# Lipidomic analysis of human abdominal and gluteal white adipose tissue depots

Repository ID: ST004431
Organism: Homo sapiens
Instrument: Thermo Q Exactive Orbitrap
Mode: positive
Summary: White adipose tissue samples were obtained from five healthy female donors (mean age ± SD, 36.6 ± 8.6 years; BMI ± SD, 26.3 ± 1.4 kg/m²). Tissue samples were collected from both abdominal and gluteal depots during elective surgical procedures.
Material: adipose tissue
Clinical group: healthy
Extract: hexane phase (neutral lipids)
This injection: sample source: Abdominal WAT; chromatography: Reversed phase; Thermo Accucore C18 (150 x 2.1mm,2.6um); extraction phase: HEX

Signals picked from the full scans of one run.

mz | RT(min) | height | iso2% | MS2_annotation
794.8010 | 19.55 | 5.5e6 | - |
794.6626 | 19.55 | 4.0e6 | - |
601.5179 | 19.55 | 3.5e6 | - | C39H70O5 [M+H-H2O]+
577.5205 | 19.55 | 2.9e6 | - |
898.9042 | 19.55 | 2.4e6 | - |
829.7279 | 19.55 | 1.8e6 | - | C53H97O6+
898.7855 | 19.60 | 1.0e9 | 21 | TG 54:5, C57H100O6 [M+NH4]+
794.7240 | 19.60 | 7.9e8 | 16 |
903.7413 | 19.60 | 1.6e7 | - | C57H100O6 [M+Na]+
799.6784 | 19.60 | 1.3e7 | 14 |
846.6709 | 19.60 | 9.4e6 | - |
898.7123 | 19.64 | 4.9e6 | - |
919.7175 | 19.64 | 1.7e6 | - |
523.4731 | 19.73 | 7.8e6 | - | C33H64O5 [M+H-H2O]+
599.5045 | 19.73 | 2.2e6 | - |
872.6316 | 19.73 | 1.7e6 | - |
768.7085 | 19.77 | 3.1e8 | 15 |
948.8017 | 19.77 | 3.0e7 | - |
872.6823 | 19.77 | 1.2e7 | - |
773.6653 | 19.77 | 7.3e6 | 13 |
495.4409 | 19.77 | 4.3e6 | - | C31H59O4+
872.7709 | 19.82 | 1.7e9 | 19 |
855.7408 | 19.82 | 3.2e6 | - |
877.7255 | 19.86 | 3.9e7 | - |
872.8595 | 19.86 | 1.1e7 | 20 |
872.8417 | 19.86 | 7.9e6 | - |
893.7015 | 19.86 | 4.8e6 | - |
806.7216 | 19.86 | 3.4e6 | - | TG 47:2, C50H92O6 [M+NH4]+
872.8850 | 19.86 | 3.3e6 | - |
872.9101 | 19.86 | 2.4e6 | - |
922.7860 | 19.90 | 1.6e8 | - |
945.7094 | 19.90 | 2.3e6 | - |
927.7406 | 19.95 | 4.8e6 | - |
834.7557 | 19.99 | 4.0e8 | 18 | TG 49:2, C52H96O6 [M+NH4]+
886.7859 | 19.99 | 1.9e8 | 20 | TG 53:4, C56H100O6 [M+NH4]+
839.7103 | 19.99 | 1.2e7 | 16 |
784.7302 | 19.99 | 7.4e6 | - |
891.7406 | 20.03 | 5.2e6 | - |
780.7073 | 20.03 | 3.7e6 | - | TG 45:1, C48H90O6 [M+NH4]+
896.7701 | 20.08 | 6.9e7 | - | TG 54:6, C57H98O6 [M+NH4]+
977.8371 | 20.08 | 3.6e6 | - |
901.7282 | 20.08 | 2.7e6 | - |
752.7150 | 20.08 | 1.8e6 | - | C47H94NO5+
860.7709 | 20.12 | 5.5e8 | 19 | TG 51:3, C54H98O6 [M+NH4]+
865.7255 | 20.12 | 1.8e7 | 21 |
881.6984 | 20.12 | 2.7e6 | 24 |
778.7298 | 20.12 | 1.8e6 | - |
563.5035 | 20.12 | 1.7e6 | - | C36H68O5 [M+H-H2O]+
808.7399 | 20.16 | 3.8e8 | 16 |
950.8168 | 20.16 | 8.1e7 | 23 | TG 58:7, C61H104O6 [M+NH4]+
813.6947 | 20.16 | 1.4e7 | 19 |
936.8019 | 20.16 | 4.3e6 | - | TG 57:7, C60H102O6 [M+NH4]+
955.7720 | 20.16 | 2.9e6 | 19 | C61H104NaO6+
860.8391 | 20.16 | 2.5e6 | - |
924.8014 | 20.21 | 5.1e8 | 22 | TG 56:6, C59H102O6 [M+NH4]+
912.8015 | 20.21 | 2.5e7 | 20 | TG 55:5, C58H102O6 [M+NH4]+
929.7559 | 20.21 | 1.9e7 | 21 |
976.8317 | 20.21 | 4.9e6 | - | TG 60:8, C63H106O6 [M+NH4]+
938.8143 | 20.21 | 2.9e6 | 30 | C60H108NO6+
945.7329 | 20.21 | 2.6e6 | - |
391.2847 | 20.21 | 2.3e6 | - |
978.8412 | 20.21 | 1.7e6 | - |
782.7239 | 20.30 | 6.6e7 | 17 | TG 45:0, C48H92O6 [M+NH4]+
947.7298 | 20.30 | 3.2e6 | - |
787.6797 | 20.30 | 1.9e6 | - | C48H92NaO6+
879.7406 | 20.34 | 4.4e7 | 19 |
875.7191 | 20.34 | 8.6e6 | - |
895.7150 | 20.34 | 3.9e6 | - |
854.7647 | 20.34 | 1.7e6 | - |
575.5041 | 20.38 | 1.1e7 | - | C37H67O4+
905.7556 | 20.42 | 2.0e7 | 21 |
900.8757 | 20.42 | 6.9e6 | - |
603.5357 | 20.42 | 5.9e6 | 10 | C39H71O4+
921.7247 | 20.42 | 2.2e6 | - |
900.8016 | 20.47 | 2.0e9 | 21 |
848.7715 | 20.51 | 1.6e9 | 18 | TG 50:2, C53H98O6 [M+NH4]+
853.7269 | 20.51 | 1.5e7 | 19 | C53H98O6 [M+Na]+
549.4885 | 20.51 | 9.4e6 | - | C35H66O5 [M+H-H2O]+
849.6654 | 20.51 | 2.2e6 | - |
875.6237 | 20.60 | 1.7e6 | - |
601.5198 | 20.64 | 6.3e6 | - | C39H69O4+
857.7606 | 20.64 | 3.1e6 | - |
874.7866 | 20.69 | 2.7e9 | 19 |
550.4919 | 20.69 | 3.2e6 | - |
858.7634 | 20.69 | 2.9e6 | - |
822.7557 | 20.73 | 1.2e9 | 17 | TG 48:1, C51H96O6 [M+NH4]+
879.7406 | 20.73 | 2.0e7 | - | C55H100O6 [M+Na]+
827.7101 | 20.73 | 1.2e7 | 18 | C51H96O6 [M+Na]+
577.5200 | 20.73 | 8.6e6 | 9 | C37H69O4+
853.7260 | 20.86 | 2.0e7 | 19 | C53H98O6 [M+Na]+
848.8557 | 20.86 | 9.2e6 | - |
848.6864 | 20.86 | 9.1e6 | 15 |
898.7846 | 20.86 | 8.6e6 | - |
551.5042 | 20.86 | 7.7e6 | - |
848.8387 | 20.86 | 6.4e6 | - |
848.7037 | 20.86 | 6.1e6 | - |
856.7746 | 20.86 | 3.7e6 | - |
848.6619 | 20.86 | 3.4e6 | - |
848.8800 | 20.86 | 3.2e6 | - |
900.7269 | 20.86 | 2.3e6 | - |
